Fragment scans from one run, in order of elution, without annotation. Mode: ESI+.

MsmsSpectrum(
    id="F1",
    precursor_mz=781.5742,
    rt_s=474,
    mz=[145.102, 149.134, 199.151, 215.182, 245.156, 255.178, 309.262, 310.266, 319.246, 327.271, 337.258, 338.261, 355.269, 356.271, 357.273, 373.280, 374.283, 375.287, 389.233, 391.290, 392.294, 393.267],
    intensity=[55, 36, 31, 62, 43, 35, 689, 202, 49, 49, 239, 66, 939, 283, 62, 999, 310, 58, 27, 456, 112, 41]
)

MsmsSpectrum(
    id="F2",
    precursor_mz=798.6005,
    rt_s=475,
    mz=[155.068, 215.175, 248.182, 309.261, 310.260, 337.257, 338.263, 355.268, 356.269, 373.278, 374.283, 391.290, 392.289, 393.299, 405.263, 407.243, 408.315, 409.181, 410.193, 413.272, 414.279, 605.382],
    intensity=[40, 35, 32, 289, 71, 88, 45, 441, 78, 798, 188, 999, 227, 49, 39, 41, 51, 104, 51, 435, 34, 40]
)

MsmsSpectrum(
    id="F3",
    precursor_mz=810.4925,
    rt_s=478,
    mz=[135.117, 136.077, 149.136, 156.075, 177.165, 178.088, 180.098, 191.182, 196.098, 201.164, 205.198, 235.174, 247.170, 330.229, 354.124, 355.129, 372.136, 374.126, 419.240, 439.363, 808.539, 810.492],
    intensity=[116, 104, 128, 128, 123, 133, 105, 109, 266, 125, 140, 102, 111, 115, 999, 244, 597, 111, 102, 103, 133, 688]
)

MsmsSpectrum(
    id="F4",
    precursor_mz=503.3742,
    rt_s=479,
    mz=[121.102, 147.081, 171.077, 182.155, 193.119, 194.107, 199.151, 205.122, 207.095, 209.138, 229.181, 241.158, 408.346, 413.965, 426.265, 427.222, 427.295, 445.233, 447.243, 501.311, 501.347, 503.378],
    intensity=[112, 73, 74, 67, 97, 58, 63, 76, 175, 73, 86, 65, 62, 58, 64, 61, 57, 59, 61, 82, 103, 999]
)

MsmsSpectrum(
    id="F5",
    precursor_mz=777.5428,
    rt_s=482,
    mz=[145.103, 147.119, 165.129, 307.247, 325.257, 326.261, 335.240, 353.254, 354.256, 371.264, 372.266, 373.272, 389.273, 390.278, 391.252],
    intensity=[20, 36, 32, 27, 375, 134, 47, 174, 57, 999, 255, 46, 156, 47, 207]
)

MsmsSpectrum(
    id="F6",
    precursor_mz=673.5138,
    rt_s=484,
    mz=[107.087, 121.102, 135.118, 145.101, 147.118, 149.134, 165.130, 307.245, 309.259, 317.228, 325.258, 326.260, 327.266, 335.241, 353.253, 354.255, 355.266, 371.263, 372.266, 373.272, 389.272, 390.280],
    intensity=[33, 28, 55, 33, 67, 59, 38, 53, 28, 33, 559, 169, 28, 87, 273, 49, 31, 999, 263, 57, 92, 34]
)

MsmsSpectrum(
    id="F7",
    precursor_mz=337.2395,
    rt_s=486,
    mz=[117.033, 132.081, 145.035, 145.102, 146.032, 147.046, 151.086, 151.103, 171.118, 187.087, 195.121, 208.060, 213.166, 217.201, 233.169, 242.153, 247.203, 255.104, 258.077, 266.154, 296.147, 337.239],
    intensity=[80, 87, 95, 130, 78, 187, 90, 99, 99, 84, 89, 80, 89, 81, 90, 80, 79, 100, 105, 79, 90, 999]
)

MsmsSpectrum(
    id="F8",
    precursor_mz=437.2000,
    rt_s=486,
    mz=[95.088, 119.087, 133.095, 135.118, 140.052, 147.120, 190.063, 201.172, 203.061, 207.095, 208.103, 211.146, 241.206, 247.139, 255.210, 273.173, 318.285, 357.211, 379.287, 408.202, 435.278, 437.200],
    intensity=[65, 146, 60, 58, 74, 117, 92, 58, 64, 188, 81, 60, 56, 67, 60, 59, 60, 71, 85, 58, 70, 999]
)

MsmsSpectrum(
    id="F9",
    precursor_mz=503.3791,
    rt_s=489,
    mz=[109.030, 121.102, 123.122, 135.121, 185.135, 187.156, 192.068, 199.115, 243.131, 259.170, 291.201, 306.252, 311.236, 325.267, 331.190, 342.262, 343.701, 385.105, 389.282, 458.371, 501.352, 503.380],
    intensity=[123, 142, 125, 128, 155, 188, 171, 212, 147, 122, 122, 125, 168, 131, 133, 146, 122, 125, 231, 138, 301, 999]
)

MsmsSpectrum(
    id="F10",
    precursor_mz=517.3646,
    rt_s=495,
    mz=[105.070, 109.109, 112.087, 113.060, 141.067, 143.093, 147.120, 149.100, 155.113, 163.072, 261.149, 277.188, 279.158, 368.209, 417.271, 417.315, 455.349, 487.387, 499.333, 501.327, 515.370, 517.360],
    intensity=[54, 43, 67, 51, 302, 48, 65, 47, 43, 57, 55, 67, 64, 43, 52, 109, 66, 87, 78, 70, 175, 999]
)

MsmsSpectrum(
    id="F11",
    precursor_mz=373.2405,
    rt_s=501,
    mz=[107.088, 133.103, 135.088, 135.118, 145.099, 147.119, 163.073, 167.105, 171.113, 175.149, 185.141, 191.043, 203.037, 221.164, 226.175, 235.177, 255.183, 257.229, 313.220, 314.219, 357.283, 373.240],
    intensity=[156, 118, 154, 185, 138, 134, 137, 124, 138, 159, 116, 119, 999, 125, 125, 159, 167, 164, 436, 115, 266, 871]
)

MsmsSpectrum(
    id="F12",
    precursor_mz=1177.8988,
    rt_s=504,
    mz=[339.273, 357.285, 358.287, 359.290, 375.295, 376.298, 785.604, 786.607],
    intensity=[48, 999, 209, 26, 154, 40, 82, 42]
)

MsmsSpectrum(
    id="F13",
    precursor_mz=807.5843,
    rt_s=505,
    mz=[357.282, 358.285, 415.288, 416.290, 417.293, 433.298, 434.301],
    intensity=[100, 28, 999, 288, 56, 149, 47]
)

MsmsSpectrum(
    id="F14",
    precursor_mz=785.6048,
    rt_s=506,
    mz=[175.150, 189.165, 195.139, 215.182, 221.156, 243.214, 247.173, 275.204, 321.262, 339.272, 340.276, 357.284, 358.287, 359.291, 375.296],
    intensity=[23, 21, 34, 33, 28, 33, 23, 24, 30, 103, 29, 999, 273, 43, 41]
)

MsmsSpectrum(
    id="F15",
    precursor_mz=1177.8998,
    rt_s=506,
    mz=[215.179, 339.273, 357.284, 358.287, 359.290, 375.294, 376.298, 393.305, 767.594, 785.604, 786.604, 787.611],
    intensity=[20, 97, 999, 293, 51, 181, 42, 25, 24, 77, 56, 23]
)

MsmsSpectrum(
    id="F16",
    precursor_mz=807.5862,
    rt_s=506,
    mz=[357.280, 377.272, 413.270, 414.276, 415.287, 416.290, 417.292, 433.301, 434.304],
    intensity=[51, 26, 187, 32, 999, 273, 51, 170, 56]
)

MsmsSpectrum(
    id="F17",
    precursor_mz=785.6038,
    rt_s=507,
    mz=[161.135, 163.151, 175.151, 195.137, 215.182, 221.154, 229.199, 243.214, 247.172, 261.190, 337.257, 338.262, 339.273, 340.275, 355.268, 356.271, 357.283, 358.286, 359.292, 373.277, 374.280, 375.292],
    intensity=[34, 32, 24, 42, 27, 36, 35, 26, 32, 24, 72, 43, 115, 39, 212, 88, 999, 283, 52, 169, 69, 49]
)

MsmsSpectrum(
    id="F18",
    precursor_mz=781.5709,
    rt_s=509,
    mz=[159.115, 189.132, 195.140, 213.167, 241.162, 241.197, 247.170, 285.224, 313.219, 319.249, 320.249, 337.257, 338.262, 339.270, 355.267, 356.271, 357.283, 358.287, 373.279, 374.282, 375.290, 447.249],
    intensity=[27, 30, 28, 37, 39, 32, 44, 24, 32, 89, 24, 383, 76, 43, 999, 310, 617, 104, 541, 139, 43, 26]
)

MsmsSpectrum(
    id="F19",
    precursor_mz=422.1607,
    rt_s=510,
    mz=[201.084, 215.102, 241.104, 242.112, 243.116, 254.113, 255.118, 256.127, 257.135, 270.144, 271.147, 282.143, 284.159, 285.162, 298.177, 300.118, 328.148, 342.167, 343.171, 344.180, 345.183, 422.160],
    intensity=[50, 22, 32, 107, 25, 26, 31, 118, 41, 999, 208, 43, 223, 56, 31, 37, 40, 83, 45, 193, 29, 519]
)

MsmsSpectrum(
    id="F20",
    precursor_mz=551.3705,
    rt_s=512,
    mz=[124.072, 136.113, 162.104, 165.094, 166.086, 180.104, 181.109, 259.183, 260.186, 261.197, 265.182, 305.194, 373.223, 387.176, 422.253, 426.296, 437.337, 517.386, 531.292, 535.355, 548.369, 549.365],
    intensity=[99, 349, 111, 95, 119, 999, 82, 172, 113, 100, 96, 100, 83, 113, 97, 92, 87, 115, 95, 85, 95, 129]
)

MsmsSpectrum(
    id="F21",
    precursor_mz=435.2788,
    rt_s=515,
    mz=[95.086, 121.102, 131.094, 147.118, 149.100, 159.118, 161.133, 190.071, 197.141, 205.074, 213.165, 215.132, 235.102, 297.140, 333.241, 334.235, 357.247, 375.252, 375.283, 377.270, 397.321, 435.279],
    intensity=[171, 121, 158, 162, 186, 314, 155, 133, 134, 156, 230, 126, 148, 151, 181, 129, 189, 149, 137, 134, 173, 999]
)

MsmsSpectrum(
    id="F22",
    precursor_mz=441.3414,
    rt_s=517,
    mz=[93.073, 109.101, 111.081, 117.072, 121.105, 131.087, 133.102, 145.106, 149.135, 151.072, 157.105, 159.120, 163.154, 165.090, 175.148, 189.161, 201.174, 203.180, 207.089, 211.156, 221.153, 231.180],
    intensity=[999, 912, 595, 666, 584, 928, 535, 628, 546, 628, 742, 650, 579, 557, 775, 579, 579, 633, 737, 699, 672, 699]
)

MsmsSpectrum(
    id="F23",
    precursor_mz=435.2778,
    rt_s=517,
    mz=[107.091, 109.102, 121.104, 128.059, 133.100, 135.118, 149.139, 159.115, 180.086, 201.163, 207.091, 208.096, 229.193, 257.226, 259.170, 259.214, 295.152, 307.209, 333.243, 375.252, 382.316, 435.277],
    intensity=[205, 167, 226, 230, 295, 195, 293, 261, 226, 214, 266, 181, 218, 193, 185, 165, 199, 157, 181, 285, 159, 999]
)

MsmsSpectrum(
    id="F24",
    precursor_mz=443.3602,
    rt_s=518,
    mz=[105.072, 107.086, 109.102, 119.088, 121.102, 135.119, 145.101, 149.099, 159.117, 163.148, 165.095, 175.151, 189.163, 199.110, 203.177, 212.157, 221.157, 233.193, 267.175, 373.168, 441.303, 443.357],
    intensity=[110, 137, 199, 185, 198, 124, 135, 162, 194, 154, 162, 135, 141, 152, 160, 121, 278, 109, 113, 118, 120, 999]
)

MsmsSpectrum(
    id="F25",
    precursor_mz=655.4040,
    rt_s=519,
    mz=[155.073, 197.137, 252.190, 266.170, 275.701, 279.104, 285.228, 298.107, 303.243, 317.257, 321.189, 322.189, 337.241, 338.247, 339.198, 339.248, 340.200, 343.231, 364.244, 404.143, 416.046, 611.257],
    intensity=[366, 182, 179, 175, 189, 232, 172, 175, 205, 227, 772, 411, 999, 461, 901, 172, 251, 189, 191, 170, 172, 217]
)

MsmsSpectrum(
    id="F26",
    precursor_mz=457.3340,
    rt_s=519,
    mz=[96.077, 105.071, 107.085, 109.103, 119.088, 121.104, 133.105, 139.053, 139.071, 159.118, 161.134, 165.097, 175.147, 177.167, 187.144, 189.127, 191.105, 201.164, 215.180, 229.196, 455.312, 457.333],
    intensity=[238, 366, 363, 227, 223, 353, 300, 208, 234, 438, 310, 400, 398, 304, 287, 334, 295, 363, 261, 230, 236, 999]
)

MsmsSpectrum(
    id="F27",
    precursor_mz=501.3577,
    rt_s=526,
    mz=[107.087, 122.064, 165.045, 165.099, 173.094, 191.102, 203.065, 211.116, 219.098, 242.166, 271.113, 317.211, 337.275, 338.280, 344.279, 401.271, 441.233, 477.369, 498.358, 499.348, 499.374, 501.363],
    intensity=[55, 56, 65, 62, 65, 61, 92, 80, 76, 57, 57, 56, 107, 57, 81, 60, 57, 56, 69, 140, 87, 999]
)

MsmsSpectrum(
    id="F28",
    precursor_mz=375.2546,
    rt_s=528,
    mz=[95.087, 105.071, 116.070, 128.990, 135.120, 149.100, 149.137, 155.013, 157.027, 161.133, 189.124, 201.167, 217.066, 229.198, 244.942, 262.232, 265.105, 275.761, 315.234, 316.240, 357.249, 375.256],
    intensity=[118, 74, 71, 81, 88, 191, 144, 90, 74, 76, 127, 82, 73, 73, 75, 97, 80, 95, 167, 83, 74, 999]
)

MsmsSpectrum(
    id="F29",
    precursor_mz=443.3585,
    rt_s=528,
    mz=[105.074, 123.120, 133.105, 145.104, 149.098, 151.077, 159.124, 162.142, 163.114, 163.149, 165.093, 166.101, 175.118, 189.167, 203.106, 205.125, 217.189, 219.169, 407.343, 441.272, 441.344, 443.360],
    intensity=[152, 143, 342, 149, 233, 156, 153, 120, 134, 229, 999, 165, 130, 152, 386, 219, 127, 131, 149, 176, 125, 353]
)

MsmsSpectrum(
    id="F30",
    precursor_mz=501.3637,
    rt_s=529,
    mz=[104.106, 149.136, 161.131, 203.078, 203.115, 203.174, 205.124, 210.213, 213.982, 214.168, 217.158, 229.191, 240.178, 335.262, 338.278, 357.169, 410.244, 483.319, 487.041, 499.329, 499.381, 501.358],
    intensity=[186, 151, 136, 115, 154, 162, 112, 119, 125, 119, 148, 112, 145, 147, 142, 113, 118, 118, 118, 150, 171, 999]
)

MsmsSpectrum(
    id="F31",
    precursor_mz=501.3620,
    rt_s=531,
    mz=[107.090, 135.085, 138.057, 141.060, 159.120, 171.119, 181.103, 191.116, 201.137, 205.127, 233.141, 237.178, 243.178, 274.274, 293.172, 311.134, 337.272, 349.213, 445.415, 499.336, 499.388, 501.360],
    intensity=[147, 151, 92, 105, 104, 140, 95, 92, 130, 95, 144, 99, 125, 110, 100, 120, 129, 99, 99, 146, 137, 999]
)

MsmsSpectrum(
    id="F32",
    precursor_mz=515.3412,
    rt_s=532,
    mz=[119.090, 121.067, 121.100, 157.137, 161.136, 178.207, 209.117, 221.151, 222.165, 233.144, 235.101, 236.107, 243.175, 283.071, 295.153, 303.229, 316.985, 351.650, 369.208, 498.328, 513.342, 515.347],
    intensity=[157, 105, 154, 126, 188, 111, 109, 130, 123, 117, 132, 124, 111, 117, 141, 115, 111, 108, 133, 108, 151, 999]
)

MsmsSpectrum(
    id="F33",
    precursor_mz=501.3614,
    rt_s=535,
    mz=[91.059, 107.089, 109.032, 147.120, 149.141, 155.089, 167.066, 187.109, 203.068, 205.144, 231.150, 261.153, 276.131, 277.149, 299.213, 327.193, 337.273, 352.165, 483.308, 499.338, 499.382, 501.363],
    intensity=[43, 53, 39, 64, 39, 46, 41, 39, 61, 41, 41, 43, 39, 45, 40, 54, 54, 39, 54, 162, 86, 999]
)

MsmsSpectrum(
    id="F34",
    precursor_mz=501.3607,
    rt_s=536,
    mz=[105.065, 118.079, 147.084, 147.115, 161.126, 179.067, 189.128, 207.111, 209.119, 215.179, 219.136, 224.161, 226.201, 227.108, 259.183, 335.263, 337.271, 369.263, 483.349, 485.356, 499.378, 501.362],
    intensity=[38, 41, 48, 48, 51, 44, 46, 44, 40, 41, 40, 41, 43, 42, 48, 46, 66, 40, 50, 54, 113, 999]
)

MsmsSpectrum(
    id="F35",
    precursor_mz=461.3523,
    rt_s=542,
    mz=[105.072, 133.101, 141.067, 142.069, 145.103, 149.097, 149.135, 150.104, 151.077, 165.094, 173.136, 174.135, 175.150, 187.156, 189.162, 190.168, 191.146, 201.171, 203.184, 205.126, 395.335, 396.356],
    intensity=[300, 258, 768, 242, 330, 889, 347, 224, 248, 999, 307, 218, 235, 231, 520, 323, 878, 224, 738, 218, 354, 253]
)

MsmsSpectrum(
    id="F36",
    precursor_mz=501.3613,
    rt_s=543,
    mz=[95.088, 107.088, 121.104, 133.103, 145.100, 157.097, 165.090, 177.162, 187.147, 189.165, 197.190, 201.172, 204.184, 222.127, 265.148, 266.148, 282.232, 483.344, 484.357, 498.361, 499.375, 501.359],
    intensity=[101, 100, 277, 155, 173, 109, 162, 149, 109, 132, 108, 173, 107, 86, 170, 87, 85, 128, 141, 121, 513, 999]
)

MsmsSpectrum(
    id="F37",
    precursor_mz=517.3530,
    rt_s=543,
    mz=[137.046, 143.088, 145.104, 159.116, 163.032, 165.096, 203.143, 204.088, 279.201, 297.162, 300.046, 324.255, 325.269, 335.211, 351.240, 422.171, 479.308, 497.332, 498.332, 514.324, 515.340, 517.356],
    intensity=[164, 148, 138, 142, 142, 190, 177, 194, 219, 219, 142, 157, 148, 179, 151, 142, 187, 148, 157, 142, 362, 999]
)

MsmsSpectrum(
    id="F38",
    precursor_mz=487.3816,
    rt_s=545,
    mz=[88.898, 110.059, 133.104, 139.077, 170.099, 177.165, 184.075, 188.153, 203.143, 211.151, 217.198, 229.198, 261.242, 277.043, 278.201, 327.227, 375.271, 425.280, 443.366, 449.262, 485.319, 487.381],
    intensity=[51, 52, 47, 52, 49, 62, 87, 68, 87, 65, 57, 82, 53, 52, 51, 48, 53, 47, 49, 48, 66, 999]
)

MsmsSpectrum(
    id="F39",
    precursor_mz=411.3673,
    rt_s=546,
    mz=[98.979, 109.065, 109.102, 123.115, 133.103, 149.098, 150.101, 155.073, 162.101, 163.112, 174.104, 175.113, 175.142, 176.118, 189.130, 190.137, 201.126, 203.143, 203.174, 287.164, 355.234, 411.361],
    intensity=[65, 61, 54, 50, 55, 999, 146, 111, 53, 85, 63, 194, 62, 73, 409, 79, 52, 83, 55, 54, 58, 74]
)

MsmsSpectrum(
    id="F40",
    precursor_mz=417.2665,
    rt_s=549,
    mz=[105.074, 107.089, 121.099, 123.116, 135.116, 146.096, 147.118, 151.116, 189.165, 201.118, 207.098, 241.103, 243.163, 255.215, 315.232, 316.236, 339.239, 371.176, 397.326, 415.250, 415.316, 417.265],
    intensity=[63, 91, 96, 115, 82, 58, 58, 62, 61, 64, 59, 75, 61, 78, 152, 77, 60, 69, 67, 93, 64, 999]
)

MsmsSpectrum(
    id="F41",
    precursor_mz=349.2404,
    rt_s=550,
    mz=[107.044, 117.070, 123.123, 133.098, 135.123, 141.079, 145.103, 159.121, 166.108, 175.157, 182.142, 197.087, 198.101, 211.052, 264.073, 269.212, 290.883, 293.070, 307.101, 315.197, 330.215, 349.240],
    intensity=[96, 109, 121, 104, 140, 142, 115, 97, 129, 107, 96, 99, 104, 107, 102, 104, 101, 99, 124, 101, 105, 999]
)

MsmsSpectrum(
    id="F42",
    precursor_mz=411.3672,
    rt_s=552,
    mz=[98.979, 105.070, 123.119, 149.097, 150.100, 155.070, 160.090, 163.116, 174.106, 175.112, 175.154, 176.118, 177.130, 187.114, 189.129, 190.132, 203.143, 215.139, 217.159, 218.204, 356.302, 411.365],
    intensity=[42, 74, 60, 842, 109, 67, 51, 56, 145, 300, 66, 53, 43, 41, 999, 156, 276, 44, 51, 50, 43, 86]
)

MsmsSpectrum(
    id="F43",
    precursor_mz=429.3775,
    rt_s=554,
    mz=[109.101, 145.103, 149.097, 150.101, 151.107, 157.110, 161.095, 165.093, 173.134, 175.114, 189.130, 190.134, 201.129, 203.148, 215.181, 227.178, 241.192, 251.186, 269.193, 287.201, 411.362, 427.256],
    intensity=[38, 56, 999, 121, 39, 37, 59, 45, 50, 115, 573, 117, 54, 99, 54, 47, 43, 54, 71, 62, 53, 37]
)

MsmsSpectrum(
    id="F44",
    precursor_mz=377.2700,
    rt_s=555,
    mz=[98.066, 113.040, 119.089, 135.119, 149.138, 155.067, 175.149, 195.074, 198.131, 201.091, 217.188, 242.082, 242.184, 243.206, 278.253, 279.256, 289.163, 295.169, 312.193, 317.242, 375.247, 377.269],
    intensity=[116, 128, 114, 139, 125, 196, 114, 165, 114, 120, 130, 120, 134, 123, 440, 201, 114, 118, 194, 137, 193, 999]
)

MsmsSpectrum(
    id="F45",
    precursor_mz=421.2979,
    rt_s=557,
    mz=[75.008, 119.090, 137.101, 145.104, 151.076, 156.089, 171.069, 171.124, 196.080, 205.115, 207.098, 243.122, 259.244, 263.118, 281.034, 289.201, 307.215, 322.144, 323.791, 337.241, 419.389, 421.298],
    intensity=[151, 213, 141, 247, 132, 126, 193, 184, 132, 128, 238, 215, 155, 133, 126, 144, 132, 135, 133, 153, 124, 999]
)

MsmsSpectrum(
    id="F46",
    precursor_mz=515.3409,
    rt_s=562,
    mz=[142.072, 201.162, 257.247, 277.215, 281.167, 295.227, 301.214, 319.224, 335.145, 336.192, 373.229, 398.302, 479.316, 479.394, 480.315, 483.695, 497.328, 497.402, 498.339, 499.345, 513.356, 515.341],
    intensity=[27, 35, 28, 28, 27, 27, 40, 93, 27, 29, 29, 31, 101, 27, 28, 27, 598, 46, 168, 79, 27, 999]
)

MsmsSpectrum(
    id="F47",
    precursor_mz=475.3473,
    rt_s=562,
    mz=[105.072, 119.092, 135.119, 137.099, 145.102, 147.116, 165.093, 166.095, 173.140, 177.092, 205.125, 213.166, 215.185, 227.178, 233.193, 245.158, 313.218, 335.193, 395.345, 437.348, 439.313, 455.390],
    intensity=[74, 88, 118, 103, 101, 120, 999, 82, 85, 85, 242, 79, 76, 74, 104, 82, 82, 94, 98, 86, 78, 74]
)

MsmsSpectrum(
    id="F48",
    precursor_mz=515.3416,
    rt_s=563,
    mz=[101.033, 133.021, 135.115, 136.064, 151.110, 171.113, 185.094, 195.090, 213.164, 227.191, 229.116, 319.228, 406.243, 469.388, 479.316, 494.062, 497.336, 498.322, 506.314, 513.354, 513.404, 515.339],
    intensity=[93, 76, 127, 100, 98, 81, 128, 90, 104, 103, 87, 206, 82, 77, 79, 80, 266, 210, 77, 257, 111, 999]
)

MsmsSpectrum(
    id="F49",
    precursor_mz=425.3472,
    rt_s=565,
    mz=[105.074, 107.086, 121.101, 133.103, 147.114, 149.097, 149.133, 151.076, 165.092, 166.099, 173.138, 175.149, 177.164, 189.161, 205.123, 207.181, 219.175, 227.180, 291.241, 297.146, 313.251, 407.313],
    intensity=[794, 614, 707, 614, 608, 968, 658, 689, 832, 559, 682, 571, 689, 999, 794, 714, 906, 720, 577, 583, 652, 813]
)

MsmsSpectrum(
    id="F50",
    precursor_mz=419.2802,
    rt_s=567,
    mz=[99.047, 131.105, 137.142, 138.138, 147.117, 149.134, 157.056, 165.097, 180.103, 189.168, 202.144, 227.175, 259.158, 289.165, 338.969, 359.263, 360.266, 361.260, 364.266, 416.243, 417.337, 419.279],
    intensity=[97, 87, 89, 81, 121, 86, 82, 82, 135, 85, 116, 111, 87, 95, 86, 271, 100, 161, 91, 102, 91, 999]
)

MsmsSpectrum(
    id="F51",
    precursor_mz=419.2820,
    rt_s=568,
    mz=[91.056, 123.076, 125.084, 130.068, 133.102, 159.119, 161.131, 165.092, 169.101, 173.138, 182.982, 192.106, 208.134, 215.180, 217.200, 359.256, 360.267, 363.325, 381.315, 417.271, 417.347, 419.283],
    intensity=[167, 117, 94, 85, 163, 85, 145, 125, 104, 102, 103, 92, 88, 87, 86, 186, 103, 96, 102, 123, 92, 999]
)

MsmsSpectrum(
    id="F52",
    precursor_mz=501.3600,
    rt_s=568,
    mz=[102.994, 131.088, 155.092, 158.044, 164.017, 165.088, 179.067, 187.154, 207.091, 224.062, 283.097, 285.788, 335.253, 337.269, 347.253, 347.307, 387.263, 469.364, 480.769, 483.303, 499.379, 501.363],
    intensity=[50, 33, 25, 27, 26, 35, 38, 29, 27, 29, 25, 31, 25, 29, 66, 28, 27, 30, 31, 32, 190, 999]
)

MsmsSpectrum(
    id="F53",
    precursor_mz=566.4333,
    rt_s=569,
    mz=[142.943, 155.077, 165.098, 177.003, 199.178, 200.186, 227.178, 243.019, 251.215, 253.157, 267.246, 295.237, 296.129, 340.262, 341.267, 351.157, 365.264, 408.320, 453.351, 455.326, 465.344, 538.425],
    intensity=[118, 139, 179, 108, 418, 205, 999, 114, 108, 111, 148, 145, 109, 450, 158, 105, 109, 143, 171, 131, 122, 112]
)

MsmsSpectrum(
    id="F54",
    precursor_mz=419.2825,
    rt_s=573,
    mz=[133.100, 137.062, 163.079, 165.092, 165.160, 173.139, 177.093, 189.170, 191.110, 191.177, 201.092, 213.165, 255.122, 261.187, 270.143, 282.147, 284.160, 317.249, 341.188, 359.258, 402.280, 419.282],
    intensity=[60, 125, 79, 48, 70, 45, 129, 42, 45, 57, 51, 60, 54, 47, 42, 76, 66, 124, 57, 52, 48, 999]
)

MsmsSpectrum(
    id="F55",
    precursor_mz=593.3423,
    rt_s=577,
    mz=[180.104, 181.106, 299.142, 301.159, 302.162, 303.162, 305.189],
    intensity=[398, 41, 53, 999, 221, 30, 24]
)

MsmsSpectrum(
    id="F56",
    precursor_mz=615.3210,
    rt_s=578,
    mz=[123.116, 148.075, 149.077, 202.085, 203.088, 277.212, 279.150, 301.159, 311.139, 315.171, 315.228, 316.176, 317.164, 317.214, 318.216, 319.221, 323.140, 327.171, 328.178, 345.255, 349.140, 615.320],
    intensity=[54, 128, 53, 656, 72, 56, 69, 94, 166, 999, 53, 234, 50, 392, 318, 68, 90, 434, 124, 49, 55, 175]
)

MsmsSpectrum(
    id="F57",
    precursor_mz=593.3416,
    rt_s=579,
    mz=[180.104, 181.107, 273.161, 301.159, 302.161, 303.164, 305.191],
    intensity=[411, 37, 28, 999, 218, 32, 21]
)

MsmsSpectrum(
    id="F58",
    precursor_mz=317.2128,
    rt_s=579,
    mz=[105.073, 116.001, 119.087, 123.041, 127.062, 149.139, 152.072, 173.131, 179.035, 180.039, 180.101, 181.043, 206.092, 209.997, 224.155, 225.161, 231.136, 232.147, 294.975, 303.274, 315.092, 317.215],
    intensity=[163, 124, 122, 163, 125, 183, 113, 192, 999, 210, 119, 124, 119, 119, 116, 119, 124, 136, 116, 169, 142, 180]
)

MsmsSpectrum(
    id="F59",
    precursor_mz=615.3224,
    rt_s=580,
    mz=[129.053, 148.073, 155.073, 202.087, 203.086, 279.156, 283.182, 311.139, 315.170, 315.231, 316.170, 317.208, 318.214, 321.245, 323.140, 327.171, 343.222, 364.130, 439.169, 490.301, 613.422, 615.320],
    intensity=[98, 165, 126, 905, 131, 112, 95, 157, 999, 140, 268, 665, 127, 273, 139, 417, 140, 99, 102, 112, 108, 359]
)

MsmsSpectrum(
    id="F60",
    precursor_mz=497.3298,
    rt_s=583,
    mz=[91.053, 93.067, 98.980, 111.085, 114.955, 133.101, 135.117, 149.097, 149.132, 150.095, 165.088, 179.074, 213.171, 231.133, 247.209, 279.197, 413.322, 463.325, 467.356, 468.352, 481.335, 497.331],
    intensity=[90, 93, 87, 92, 91, 227, 138, 284, 125, 122, 143, 273, 88, 163, 88, 94, 135, 104, 104, 94, 135, 999]
)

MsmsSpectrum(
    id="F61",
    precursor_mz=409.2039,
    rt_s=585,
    mz=[84.905, 105.070, 109.031, 126.986, 149.100, 153.054, 155.072, 171.118, 174.004, 175.155, 222.088, 229.095, 231.109, 255.209, 258.085, 272.102, 279.254, 290.113, 335.178, 351.157, 369.201, 409.204],
    intensity=[56, 63, 56, 56, 75, 151, 120, 83, 56, 56, 69, 59, 56, 56, 76, 57, 69, 58, 72, 74, 58, 999]
)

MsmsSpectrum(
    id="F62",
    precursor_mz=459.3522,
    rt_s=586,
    mz=[121.103, 123.084, 123.121, 131.083, 136.077, 149.098, 149.134, 150.102, 151.076, 161.133, 163.149, 165.092, 166.098, 172.089, 175.154, 187.108, 200.163, 205.123, 213.167, 215.182, 227.179, 457.346],
    intensity=[52, 46, 40, 61, 56, 999, 53, 141, 41, 47, 39, 307, 87, 45, 42, 40, 44, 69, 58, 74, 44, 50]
)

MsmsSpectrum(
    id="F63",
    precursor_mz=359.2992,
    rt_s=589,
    mz=[95.088, 107.087, 109.103, 121.103, 123.119, 133.101, 135.120, 149.134, 161.135, 163.151, 167.105, 177.129, 177.165, 181.124, 189.168, 191.144, 195.139, 203.182, 249.189, 263.203, 323.284, 359.298],
    intensity=[244, 471, 430, 735, 235, 335, 999, 837, 460, 508, 280, 307, 237, 320, 375, 240, 328, 248, 262, 266, 272, 506]
)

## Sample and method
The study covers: Homo sapiens, Rattus norvegicus
Acquired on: maXis
Preparation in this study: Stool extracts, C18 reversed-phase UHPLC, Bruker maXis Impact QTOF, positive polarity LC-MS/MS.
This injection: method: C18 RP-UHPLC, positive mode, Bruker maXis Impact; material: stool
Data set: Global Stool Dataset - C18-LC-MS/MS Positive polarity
